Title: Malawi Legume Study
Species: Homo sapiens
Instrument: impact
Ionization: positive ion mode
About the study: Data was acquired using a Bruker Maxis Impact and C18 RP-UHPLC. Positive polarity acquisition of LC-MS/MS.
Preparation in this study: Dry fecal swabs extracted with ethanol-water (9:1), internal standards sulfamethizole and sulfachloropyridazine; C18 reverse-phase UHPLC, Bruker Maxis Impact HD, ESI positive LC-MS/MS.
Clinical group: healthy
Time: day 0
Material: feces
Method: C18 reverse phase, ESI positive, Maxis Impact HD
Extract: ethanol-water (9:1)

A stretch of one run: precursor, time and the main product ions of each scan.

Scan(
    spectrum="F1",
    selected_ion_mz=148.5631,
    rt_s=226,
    mz_values=[105.0334, 126.0381, 130.0878, 131.0914, 133.0386, 134.9236],
    intensity_values=[100, 15, 16, 9, 12, 16]
)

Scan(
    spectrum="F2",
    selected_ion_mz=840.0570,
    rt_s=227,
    mz_values=[87.0545, 88.0387, 129.1026, 136.0727, 214.1208, 216.0403, 227.1188, 647.9378, 650.1667, 840.0523],
    intensity_values=[28, 19, 28, 28, 20, 23, 31, 22, 22, 100]
)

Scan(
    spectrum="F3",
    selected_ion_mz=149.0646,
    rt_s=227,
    mz_values=[93.0660, 95.0431, 105.0326, 106.0358, 107.0867, 118.9988],
    intensity_values=[15, 14, 100, 11, 10, 13]
)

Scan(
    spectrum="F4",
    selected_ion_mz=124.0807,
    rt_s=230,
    mz_values=[83.0628, 84.9609, 113.9668, 124.0841],
    intensity_values=[7, 10, 7, 100]
)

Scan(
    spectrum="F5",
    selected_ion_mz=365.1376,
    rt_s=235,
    mz_values=[97.9905, 173.1320, 181.0805, 209.0561, 219.0292, 317.0851, 317.1986, 330.1204, 347.0928, 365.1360],
    intensity_values=[6, 7, 6, 6, 6, 7, 6, 7, 6, 100]
)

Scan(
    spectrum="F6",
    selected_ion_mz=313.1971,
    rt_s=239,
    mz_values=[95.0455, 105.0335, 125.0291, 149.0593, 150.0638, 161.0314, 221.9356, 245.1544, 271.1621, 313.2014],
    intensity_values=[3, 14, 3, 100, 5, 3, 3, 3, 5, 22]
)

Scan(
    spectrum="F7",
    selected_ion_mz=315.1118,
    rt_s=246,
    mz_values=[105.0349, 149.0593, 150.0625, 235.1337],
    intensity_values=[12, 100, 13, 4]
)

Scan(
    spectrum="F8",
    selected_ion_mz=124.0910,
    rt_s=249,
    mz_values=[82.0624, 84.0563, 99.9462, 107.0611],
    intensity_values=[72, 78, 100, 59]
)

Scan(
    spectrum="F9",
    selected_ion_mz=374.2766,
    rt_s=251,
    mz_values=[123.1150, 149.0580, 150.9077, 195.1364, 197.1100, 247.1079, 247.1687, 259.1253, 355.2644, 356.2668],
    intensity_values=[29, 24, 19, 21, 21, 16, 31, 21, 100, 40]
)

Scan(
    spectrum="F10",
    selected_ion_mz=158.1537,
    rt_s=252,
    mz_values=[98.9817, 102.0805, 106.9902, 114.9815, 115.9487, 117.9375, 128.9501, 139.0717, 158.1539],
    intensity_values=[7, 8, 15, 7, 7, 11, 5, 8, 100]
)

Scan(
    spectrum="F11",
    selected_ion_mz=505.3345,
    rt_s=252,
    mz_values=[145.1031, 157.1038, 320.9157, 337.0922, 366.9475, 387.2044, 407.9313, 459.5443, 469.1020, 505.3320],
    intensity_values=[8, 7, 8, 7, 7, 9, 8, 7, 10, 100]
)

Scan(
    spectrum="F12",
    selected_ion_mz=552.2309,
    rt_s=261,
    mz_values=[395.2205, 413.2344, 414.2400, 431.2430, 432.2440, 493.1859, 511.2064, 512.2170, 529.2189, 530.2164],
    intensity_values=[15, 17, 17, 25, 11, 16, 38, 11, 100, 19]
)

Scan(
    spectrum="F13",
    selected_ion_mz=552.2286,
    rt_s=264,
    mz_values=[251.0920, 395.2322, 413.2318, 414.2498, 431.2499, 493.1948, 511.2111, 529.2106, 530.2164, 531.2156],
    intensity_values=[13, 14, 40, 16, 16, 17, 46, 100, 18, 13]
)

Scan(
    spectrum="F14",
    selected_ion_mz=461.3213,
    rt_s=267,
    mz_values=[97.9812, 140.9971, 181.0531, 194.0421, 322.2233, 370.1506, 390.0262, 442.4932, 458.3444, 461.3235],
    intensity_values=[7, 5, 5, 4, 4, 4, 6, 7, 5, 100]
)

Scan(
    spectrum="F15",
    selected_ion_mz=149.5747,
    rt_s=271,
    mz_values=[95.0504, 105.0326, 106.0459, 122.0181, 129.0286, 137.0313],
    intensity_values=[27, 100, 29, 20, 27, 22]
)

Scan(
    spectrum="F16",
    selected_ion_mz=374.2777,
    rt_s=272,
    mz_values=[159.1170, 199.1489, 213.1639, 227.1797, 239.1785, 245.1520, 254.2029, 355.2641, 356.2675, 374.2764],
    intensity_values=[7, 8, 8, 6, 12, 6, 5, 100, 31, 13]
)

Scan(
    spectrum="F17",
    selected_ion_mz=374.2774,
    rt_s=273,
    mz_values=[145.1007, 159.1163, 199.1486, 239.1800, 245.1537, 254.2019, 337.2516, 355.2638, 356.2671, 374.2780],
    intensity_values=[7, 5, 7, 9, 7, 6, 6, 100, 30, 10]
)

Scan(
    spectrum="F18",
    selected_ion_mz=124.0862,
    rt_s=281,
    mz_values=[84.0374, 101.0200, 112.0339, 124.0855],
    intensity_values=[5, 9, 6, 100]
)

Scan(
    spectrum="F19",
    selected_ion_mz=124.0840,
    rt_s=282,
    mz_values=[80.0482, 84.0424, 124.0854],
    intensity_values=[6, 5, 100]
)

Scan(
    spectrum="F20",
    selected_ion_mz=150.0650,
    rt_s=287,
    mz_values=[95.0503, 105.0312, 106.0345, 110.0781, 122.0178, 131.9258, 133.0759, 150.0643],
    intensity_values=[34, 100, 66, 31, 21, 19, 34, 98]
)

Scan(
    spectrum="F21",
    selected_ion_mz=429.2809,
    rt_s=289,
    mz_values=[151.0733, 157.0373, 191.1361, 265.0052, 309.0136, 346.8904, 387.2383, 389.0535, 398.0096, 429.2810],
    intensity_values=[9, 12, 9, 8, 9, 9, 9, 10, 11, 100]
)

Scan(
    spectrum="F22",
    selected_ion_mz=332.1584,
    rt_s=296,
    mz_values=[86.0967, 139.1023, 149.0595, 150.0636, 194.9829, 217.0929, 228.9037, 295.0784, 313.2405, 314.1535],
    intensity_values=[5, 4, 100, 12, 4, 5, 6, 5, 7, 5]
)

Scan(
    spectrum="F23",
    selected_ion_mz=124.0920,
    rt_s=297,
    mz_values=[84.0443, 107.0609, 114.9689, 119.0481],
    intensity_values=[63, 53, 44, 100]
)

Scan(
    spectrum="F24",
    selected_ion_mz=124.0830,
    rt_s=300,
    mz_values=[83.0593, 112.0412, 124.0865],
    intensity_values=[5, 6, 100]
)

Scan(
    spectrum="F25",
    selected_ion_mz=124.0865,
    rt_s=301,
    mz_values=[97.1037, 124.0872],
    intensity_values=[3, 100]
)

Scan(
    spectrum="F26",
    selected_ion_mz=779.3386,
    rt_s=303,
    mz_values=[284.9978, 303.1167, 313.0508, 365.1387, 402.8624, 437.1956, 438.1980, 464.3208, 612.0597, 769.0340],
    intensity_values=[10, 9, 9, 15, 9, 100, 26, 9, 11, 9]
)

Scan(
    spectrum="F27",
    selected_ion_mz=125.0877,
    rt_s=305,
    mz_values=[84.9598, 102.9690, 108.0819, 119.9954, 125.0859],
    intensity_values=[73, 30, 33, 23, 100]
)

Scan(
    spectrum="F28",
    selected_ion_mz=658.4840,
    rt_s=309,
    mz_values=[117.0908, 145.0848, 175.1324, 176.1335, 217.0206, 233.1733, 248.0911, 349.2585, 367.2744, 533.6666],
    intensity_values=[73, 10, 100, 17, 10, 38, 10, 12, 11, 10]
)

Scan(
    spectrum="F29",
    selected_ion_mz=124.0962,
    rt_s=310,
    mz_values=[82.0653, 99.9467],
    intensity_values=[100, 71]
)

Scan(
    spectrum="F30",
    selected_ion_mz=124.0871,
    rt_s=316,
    mz_values=[83.0574, 124.0863],
    intensity_values=[4, 100]
)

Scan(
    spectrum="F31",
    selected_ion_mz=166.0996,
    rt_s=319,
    mz_values=[84.9583, 105.0318, 120.0714, 124.0874, 125.9859, 126.0685, 144.0037, 148.0731, 162.0064, 166.0978],
    intensity_values=[13, 8, 7, 25, 12, 7, 11, 7, 9, 100]
)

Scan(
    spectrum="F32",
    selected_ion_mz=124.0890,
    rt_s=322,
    mz_values=[83.0590, 107.0628, 124.0866],
    intensity_values=[6, 8, 100]
)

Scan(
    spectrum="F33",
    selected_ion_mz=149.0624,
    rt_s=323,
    mz_values=[77.0382, 105.0336, 105.9789, 122.0320, 147.0765, 149.0590],
    intensity_values=[5, 16, 4, 4, 6, 100]
)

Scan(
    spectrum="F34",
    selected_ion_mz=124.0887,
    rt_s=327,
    mz_values=[103.6348, 124.0870],
    intensity_values=[7, 100]
)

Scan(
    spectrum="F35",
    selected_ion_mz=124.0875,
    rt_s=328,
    mz_values=[84.0415, 124.0866],
    intensity_values=[3, 100]
)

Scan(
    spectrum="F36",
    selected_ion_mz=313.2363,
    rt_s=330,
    mz_values=[105.0343, 121.0980, 123.0438, 149.0598, 205.0099, 275.9191, 290.0297, 293.2093, 295.2284, 313.2347],
    intensity_values=[15, 3, 4, 100, 3, 3, 4, 7, 3, 50]
)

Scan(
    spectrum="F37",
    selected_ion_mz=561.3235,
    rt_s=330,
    mz_values=[184.9346, 188.9948, 233.9857, 276.2254, 296.9999, 365.1573, 428.2484, 515.3062, 559.3766, 561.3247],
    intensity_values=[12, 10, 15, 9, 10, 13, 10, 10, 15, 100]
)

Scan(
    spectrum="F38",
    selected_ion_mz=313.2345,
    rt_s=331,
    mz_values=[86.8679, 105.0333, 149.0591, 150.0635, 171.0830, 212.0294, 226.9569, 271.1580, 293.2099, 313.2355],
    intensity_values=[5, 14, 100, 8, 6, 5, 4, 4, 6, 48]
)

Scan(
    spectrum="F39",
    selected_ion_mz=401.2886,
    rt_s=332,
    mz_values=[179.0261, 226.0408, 255.2148, 308.2904, 369.9886, 375.6904, 382.0073, 384.3044, 399.3073, 401.2887],
    intensity_values=[5, 5, 5, 5, 5, 6, 8, 6, 12, 100]
)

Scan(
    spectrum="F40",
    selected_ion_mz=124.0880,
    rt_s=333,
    mz_values=[83.0644, 107.0596, 124.0872],
    intensity_values=[6, 3, 100]
)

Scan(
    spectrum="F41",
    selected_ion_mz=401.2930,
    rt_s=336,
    mz_values=[133.0625, 134.0972, 166.0513, 203.0809, 257.1478, 337.0834, 386.3116, 390.9727, 399.3097, 401.2902],
    intensity_values=[10, 5, 5, 5, 5, 6, 7, 6, 18, 100]
)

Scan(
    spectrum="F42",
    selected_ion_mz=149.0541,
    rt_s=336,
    mz_values=[105.0327, 124.9668, 132.0978],
    intensity_values=[100, 14, 16]
)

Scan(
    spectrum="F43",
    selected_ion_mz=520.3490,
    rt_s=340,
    mz_values=[126.0569, 138.0535, 144.0665, 147.1217, 168.0647, 186.0767, 187.0846, 204.0856, 204.1467, 205.0870],
    intensity_values=[8, 28, 12, 4, 19, 13, 5, 100, 4, 15]
)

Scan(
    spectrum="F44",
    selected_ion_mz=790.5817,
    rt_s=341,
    mz_values=[80.9421, 175.1360, 184.0704, 247.0026, 361.0410, 385.3469, 408.3081, 428.2650, 643.9122, 788.4490],
    intensity_values=[55, 79, 100, 55, 55, 64, 52, 71, 61, 71]
)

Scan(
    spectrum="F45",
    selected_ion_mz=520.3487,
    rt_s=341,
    mz_values=[126.0530, 138.0544, 144.0657, 168.0695, 184.0694, 186.0776, 204.0863, 205.0865, 447.0377, 520.3417],
    intensity_values=[27, 19, 12, 7, 14, 17, 100, 12, 7, 8]
)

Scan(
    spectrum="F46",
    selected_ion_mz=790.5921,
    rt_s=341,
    mz_values=[101.0868, 151.0106, 175.1280, 184.0756, 190.9500, 228.0438, 296.8962, 494.1848, 666.4474, 790.5945],
    intensity_values=[22, 23, 35, 23, 21, 28, 22, 25, 22, 100]
)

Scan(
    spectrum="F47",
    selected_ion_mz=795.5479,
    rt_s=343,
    mz_values=[184.0705, 196.0406, 276.7180, 291.9830, 312.9824, 337.1001, 343.4023, 549.0504, 728.5118, 795.5475],
    intensity_values=[4, 5, 5, 5, 5, 6, 5, 5, 5, 100]
)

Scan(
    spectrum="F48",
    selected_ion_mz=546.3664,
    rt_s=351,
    mz_values=[104.1098, 126.0527, 133.0914, 138.0528, 168.0555, 203.0157, 204.0861, 337.1102, 411.1953, 544.3503],
    intensity_values=[13, 16, 9, 22, 10, 10, 100, 25, 10, 20]
)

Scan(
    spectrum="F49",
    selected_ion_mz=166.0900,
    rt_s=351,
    mz_values=[83.0565, 83.9049, 84.9427, 107.0639, 115.9570, 124.0858, 125.0774, 143.9447, 143.9933, 148.0906],
    intensity_values=[11, 6, 9, 14, 11, 100, 10, 6, 10, 9]
)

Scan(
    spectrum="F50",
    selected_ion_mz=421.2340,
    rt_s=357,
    mz_values=[106.0551, 146.9819, 153.1860, 222.0571, 252.2680, 265.1808, 270.2905, 321.1408, 419.1920, 421.2369],
    intensity_values=[6, 11, 7, 9, 45, 7, 8, 11, 13, 100]
)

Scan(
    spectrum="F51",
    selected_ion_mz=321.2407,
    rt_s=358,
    mz_values=[122.0749, 191.1372, 200.0178, 213.0986, 223.0646, 264.2369, 282.1519, 289.9261, 319.2231, 321.2403],
    intensity_values=[5, 5, 5, 7, 6, 11, 7, 6, 7, 100]
)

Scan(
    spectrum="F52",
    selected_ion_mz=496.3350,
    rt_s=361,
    mz_values=[104.1077, 114.0895, 125.0018, 184.0725, 185.0766, 276.2561, 300.1035, 303.1397, 331.2924, 459.0216],
    intensity_values=[7, 5, 12, 100, 7, 6, 4, 4, 7, 4]
)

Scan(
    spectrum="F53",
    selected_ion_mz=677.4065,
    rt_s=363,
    mz_values=[297.9947, 337.1045, 338.1104, 365.1353, 449.1968, 535.1778, 538.5211, 539.4863, 631.4161, 677.4097],
    intensity_values=[9, 29, 10, 76, 8, 10, 10, 9, 15, 100]
)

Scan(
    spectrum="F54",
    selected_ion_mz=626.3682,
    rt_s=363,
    mz_values=[170.0816, 247.9321, 331.9528, 333.9501, 541.0107, 542.3268, 622.0518, 622.8889, 623.0327, 624.0394],
    intensity_values=[10, 15, 9, 8, 9, 24, 12, 8, 100, 36]
)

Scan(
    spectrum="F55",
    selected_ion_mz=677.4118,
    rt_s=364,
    mz_values=[117.0947, 130.0618, 328.9283, 337.1054, 365.1386, 538.5211, 573.3851, 631.4058, 632.4075, 677.4099],
    intensity_values=[18, 11, 10, 50, 81, 27, 13, 13, 10, 100]
)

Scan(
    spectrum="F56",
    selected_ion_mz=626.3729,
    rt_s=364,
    mz_values=[188.0919, 220.0357, 227.9260, 276.0665, 337.1084, 542.3320, 543.3381, 622.0401, 623.0349, 624.0304],
    intensity_values=[6, 6, 7, 7, 7, 13, 10, 6, 100, 21]
)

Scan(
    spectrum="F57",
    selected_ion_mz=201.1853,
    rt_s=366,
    mz_values=[83.0865, 89.0582, 103.0760, 117.0961, 123.1159, 156.0545, 179.1108, 183.1732, 189.0806, 201.1880],
    intensity_values=[7, 17, 40, 11, 6, 6, 7, 6, 6, 100]
)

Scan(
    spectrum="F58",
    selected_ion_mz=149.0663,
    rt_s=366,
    mz_values=[74.9004, 83.0605, 105.0313, 121.0279, 123.0911, 130.9671, 132.0572],
    intensity_values=[31, 20, 100, 51, 20, 28, 19]
)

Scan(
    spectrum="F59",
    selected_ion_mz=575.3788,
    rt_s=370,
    mz_values=[105.0329, 124.9369, 302.9546, 337.1053, 513.2047, 572.4415, 573.2847, 573.3495, 573.3990, 575.3811],
    intensity_values=[4, 4, 4, 7, 4, 5, 7, 11, 8, 100]
)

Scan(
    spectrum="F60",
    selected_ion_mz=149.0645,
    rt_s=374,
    mz_values=[77.0388, 95.0466, 105.0326, 108.0642],
    intensity_values=[29, 24, 100, 21]
)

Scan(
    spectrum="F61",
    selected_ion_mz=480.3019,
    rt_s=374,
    mz_values=[198.0510, 216.0661, 308.2912, 337.1093, 339.2907, 340.2893, 419.2552, 462.2967, 464.3019, 480.3089],
    intensity_values=[6, 7, 6, 12, 100, 12, 10, 9, 6, 64]
)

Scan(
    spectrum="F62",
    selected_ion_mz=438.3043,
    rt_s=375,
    mz_values=[80.9496, 266.2840, 267.2886, 268.2605, 284.2904, 299.2544, 364.2620, 392.2100, 420.2909, 438.2981],
    intensity_values=[6, 39, 7, 7, 17, 12, 6, 6, 15, 100]
)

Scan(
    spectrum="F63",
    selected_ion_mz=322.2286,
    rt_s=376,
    mz_values=[112.0271, 131.0034, 167.0189, 211.2074, 217.1279, 223.0494, 285.1756, 285.2393, 303.1847, 322.2287],
    intensity_values=[31, 18, 15, 23, 49, 25, 19, 22, 39, 100]
)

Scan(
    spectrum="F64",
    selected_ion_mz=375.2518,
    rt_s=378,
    mz_values=[86.0977, 89.0620, 95.0919, 149.0625, 180.1053, 267.2420, 281.0079, 322.2455, 336.1987, 375.2514],
    intensity_values=[7, 6, 8, 8, 6, 7, 6, 9, 9, 100]
)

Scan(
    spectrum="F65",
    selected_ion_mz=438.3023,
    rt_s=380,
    mz_values=[140.0668, 155.0097, 266.2857, 267.2901, 284.2989, 285.3004, 339.2201, 364.2635, 420.2922, 438.2989],
    intensity_values=[19, 10, 44, 15, 24, 15, 8, 9, 9, 100]
)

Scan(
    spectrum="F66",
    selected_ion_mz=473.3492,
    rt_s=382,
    mz_values=[116.0069, 167.0493, 168.0371, 211.2044, 217.1294, 319.1724, 325.2534, 342.7125, 471.3435, 473.3447],
    intensity_values=[8, 8, 9, 7, 10, 8, 7, 8, 10, 100]
)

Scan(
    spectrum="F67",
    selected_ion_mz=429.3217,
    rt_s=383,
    mz_values=[147.1225, 185.0836, 305.2141, 309.2827, 325.2331, 326.2694, 369.1317, 388.2050, 413.3088, 429.3238],
    intensity_values=[11, 8, 8, 16, 14, 14, 7, 7, 9, 100]
)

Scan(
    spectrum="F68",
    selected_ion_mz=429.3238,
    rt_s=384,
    mz_values=[155.1911, 163.0126, 291.1010, 330.1976, 376.0146, 392.8584, 394.1498, 418.2491, 427.2083, 429.3214],
    intensity_values=[14, 11, 10, 10, 11, 11, 10, 10, 11, 100]
)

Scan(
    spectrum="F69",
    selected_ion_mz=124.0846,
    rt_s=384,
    mz_values=[83.0606, 84.9555, 95.0870, 124.0873],
    intensity_values=[2, 2, 2, 100]
)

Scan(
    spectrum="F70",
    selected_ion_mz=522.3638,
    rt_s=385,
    mz_values=[104.1070, 126.0362, 161.9578, 184.0734, 340.2945, 341.2969, 491.2866, 519.3362, 520.3477, 522.3590],
    intensity_values=[13, 9, 7, 100, 6, 7, 6, 6, 6, 71]
)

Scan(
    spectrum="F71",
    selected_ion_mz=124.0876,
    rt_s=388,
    mz_values=[83.0617, 124.0871],
    intensity_values=[2, 100]
)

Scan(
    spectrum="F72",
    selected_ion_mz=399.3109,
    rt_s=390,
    mz_values=[100.0734, 156.9856, 187.0252, 237.9510, 260.9260, 263.1295, 299.2529, 317.1961, 377.9874, 399.3075],
    intensity_values=[6, 8, 5, 11, 6, 6, 6, 8, 5, 100]
)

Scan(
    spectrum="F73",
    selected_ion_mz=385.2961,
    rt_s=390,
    mz_values=[123.0714, 129.0577, 141.0726, 239.9926, 242.1412, 267.1282, 324.3333, 368.3475, 383.2031, 385.2971],
    intensity_values=[9, 9, 7, 8, 9, 7, 9, 9, 12, 100]
)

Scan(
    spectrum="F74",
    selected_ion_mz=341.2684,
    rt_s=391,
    mz_values=[105.0348, 155.9961, 163.0753, 169.0339, 197.9817, 284.2683, 327.2063, 339.1174, 339.2545, 341.2663],
    intensity_values=[10, 9, 33, 10, 8, 9, 8, 41, 19, 100]
)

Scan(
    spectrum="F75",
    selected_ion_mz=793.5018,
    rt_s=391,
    mz_values=[250.9765, 287.1889, 304.9262, 337.1099, 426.1264, 445.2402, 744.1495, 747.5066, 789.5425, 793.4935],
    intensity_values=[14, 13, 10, 18, 11, 9, 10, 18, 15, 100]
)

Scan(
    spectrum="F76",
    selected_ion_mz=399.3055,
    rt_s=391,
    mz_values=[85.0286, 112.1110, 166.0525, 245.9897, 270.0816, 299.1912, 304.0536, 342.2893, 381.3174, 399.3091],
    intensity_values=[12, 4, 4, 5, 4, 6, 4, 6, 5, 100]
)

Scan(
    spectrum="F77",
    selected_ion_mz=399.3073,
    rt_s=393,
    mz_values=[85.0123, 85.0271, 154.0374, 163.0812, 183.1219, 211.1392, 252.1500, 337.1065, 379.3097, 381.3242],
    intensity_values=[61, 100, 37, 45, 39, 39, 69, 82, 76, 60]
)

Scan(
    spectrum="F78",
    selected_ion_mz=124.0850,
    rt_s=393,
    mz_values=[83.0641, 84.0444, 124.0874],
    intensity_values=[6, 5, 100]
)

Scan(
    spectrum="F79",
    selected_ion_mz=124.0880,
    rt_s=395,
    mz_values=[83.0672, 84.0442, 90.9432, 108.0167, 109.0186, 124.0866],
    intensity_values=[4, 4, 5, 2, 3, 100]
)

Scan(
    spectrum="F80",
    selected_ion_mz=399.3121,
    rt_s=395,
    mz_values=[85.0292, 95.0893, 283.2088, 309.1366, 318.9080, 319.1782, 326.6884, 337.0643, 339.2360, 399.3111],
    intensity_values=[15, 3, 3, 3, 3, 4, 4, 3, 3, 100]
)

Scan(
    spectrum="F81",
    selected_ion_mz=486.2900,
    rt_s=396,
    mz_values=[133.0872, 146.0047, 174.0315, 195.0040, 341.2977, 385.2258, 401.2489, 425.2536, 443.2577, 444.2589],
    intensity_values=[13, 14, 15, 15, 13, 15, 14, 17, 100, 21]
)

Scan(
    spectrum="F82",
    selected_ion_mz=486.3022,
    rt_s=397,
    mz_values=[105.1154, 146.0011, 162.1158, 176.9943, 299.2634, 365.1590, 443.2503, 444.2669, 483.3730, 486.2963],
    intensity_values=[11, 13, 19, 17, 16, 13, 60, 22, 17, 100]
)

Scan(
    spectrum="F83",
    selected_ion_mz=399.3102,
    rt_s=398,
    mz_values=[85.0295, 95.0465, 135.0039, 177.0885, 187.0268, 188.8967, 307.9352, 337.1029, 378.0299, 399.3113],
    intensity_values=[5, 3, 3, 3, 2, 3, 3, 3, 3, 100]
)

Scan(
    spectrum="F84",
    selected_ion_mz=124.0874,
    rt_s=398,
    mz_values=[83.0555, 124.0878],
    intensity_values=[3, 100]
)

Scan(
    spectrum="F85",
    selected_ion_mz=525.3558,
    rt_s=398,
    mz_values=[109.1031, 119.0843, 126.0133, 327.2057, 339.3011, 341.3089, 388.2065, 441.2299, 522.3696, 525.3583],
    intensity_values=[12, 10, 10, 17, 13, 15, 13, 11, 21, 100]
)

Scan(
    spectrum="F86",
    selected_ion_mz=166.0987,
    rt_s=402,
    mz_values=[84.0450, 124.0867, 125.0731, 126.0577, 126.0762, 132.0676, 134.0394, 149.0643, 151.9860, 166.0983],
    intensity_values=[12, 100, 14, 7, 7, 8, 7, 11, 7, 100]
)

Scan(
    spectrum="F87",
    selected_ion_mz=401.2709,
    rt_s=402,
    mz_values=[85.0284, 137.1329, 247.1114, 250.0621, 284.2686, 323.1033, 337.1438, 380.2080, 399.3122, 401.2713],
    intensity_values=[6, 3, 4, 4, 3, 3, 2, 3, 100, 46]
)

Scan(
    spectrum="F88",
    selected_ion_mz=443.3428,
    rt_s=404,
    mz_values=[154.9451, 191.0437, 264.2010, 329.0884, 337.2692, 377.2717, 435.1301, 441.3139, 441.3976, 443.3390],
    intensity_values=[4, 3, 2, 3, 2, 10, 3, 4, 2, 100]
)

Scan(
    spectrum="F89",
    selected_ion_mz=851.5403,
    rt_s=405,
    mz_values=[87.0434, 210.8486, 377.2684, 378.2704, 494.6779, 496.2744, 805.5432, 847.5828, 848.5856, 851.5408],
    intensity_values=[25, 8, 30, 26, 7, 8, 21, 10, 8, 100]
)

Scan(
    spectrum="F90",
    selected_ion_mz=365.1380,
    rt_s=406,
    mz_values=[86.0991, 141.0904, 151.0773, 183.0676, 231.1333, 239.1756, 320.2228, 363.1671, 363.2589, 365.1405],
    intensity_values=[4, 4, 3, 4, 4, 4, 4, 5, 4, 100]
)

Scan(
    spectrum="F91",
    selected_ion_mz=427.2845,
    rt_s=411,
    mz_values=[95.0900, 123.0434, 126.0312, 309.1599, 321.2116, 357.1031, 367.2402, 392.3105, 425.2039, 427.2871],
    intensity_values=[12, 7, 9, 8, 11, 8, 8, 8, 11, 100]
)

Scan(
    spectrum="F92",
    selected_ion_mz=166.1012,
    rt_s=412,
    mz_values=[81.0456, 83.0591, 124.0879, 125.0922, 148.0860, 149.0728, 150.0667, 166.0993],
    intensity_values=[9, 8, 90, 6, 7, 6, 10, 100]
)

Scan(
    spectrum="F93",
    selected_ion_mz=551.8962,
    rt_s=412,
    mz_values=[117.0914, 175.1380, 186.1234, 206.0867, 273.1835, 274.1968, 291.2215, 413.2119, 484.2037, 514.4099],
    intensity_values=[100, 74, 60, 42, 42, 44, 52, 61, 53, 45]
)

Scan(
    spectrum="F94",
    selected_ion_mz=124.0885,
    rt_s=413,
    mz_values=[82.0641, 83.0577, 84.9472, 96.0597, 99.0903, 115.9626, 124.0879],
    intensity_values=[1, 6, 2, 2, 2, 3, 100]
)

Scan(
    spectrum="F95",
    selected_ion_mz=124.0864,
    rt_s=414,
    mz_values=[114.0673, 124.0873],
    intensity_values=[2, 100]
)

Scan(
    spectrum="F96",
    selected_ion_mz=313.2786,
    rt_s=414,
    mz_values=[114.1005, 121.1022, 149.0592, 150.0618, 168.0272, 213.1075, 216.1495, 232.1143, 286.1579, 311.2526],
    intensity_values=[8, 10, 100, 23, 9, 8, 9, 9, 9, 13]
)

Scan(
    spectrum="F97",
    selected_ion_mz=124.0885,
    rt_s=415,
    mz_values=[80.0518, 83.0618, 84.0419, 107.0621, 124.0879],
    intensity_values=[3, 11, 1, 3, 100]
)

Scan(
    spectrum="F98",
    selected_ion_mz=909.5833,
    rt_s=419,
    mz_values=[181.1086, 227.0899, 299.1965, 317.0431, 579.2298, 821.5222, 863.5598, 864.5725, 905.6186, 909.5828],
    intensity_values=[8, 12, 13, 9, 10, 10, 20, 15, 17, 100]
)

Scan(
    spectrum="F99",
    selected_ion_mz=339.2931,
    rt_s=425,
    mz_values=[83.0840, 109.0979, 337.0515, 337.1072, 339.2917],
    intensity_values=[3, 2, 3, 100, 28]
)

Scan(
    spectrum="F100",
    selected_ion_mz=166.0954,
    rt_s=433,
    mz_values=[81.0419, 83.0546, 84.0455, 107.0594, 124.0880, 125.0717, 126.0683, 148.0910, 162.0081, 166.0988],
    intensity_values=[5, 13, 13, 8, 71, 6, 5, 5, 5, 100]
)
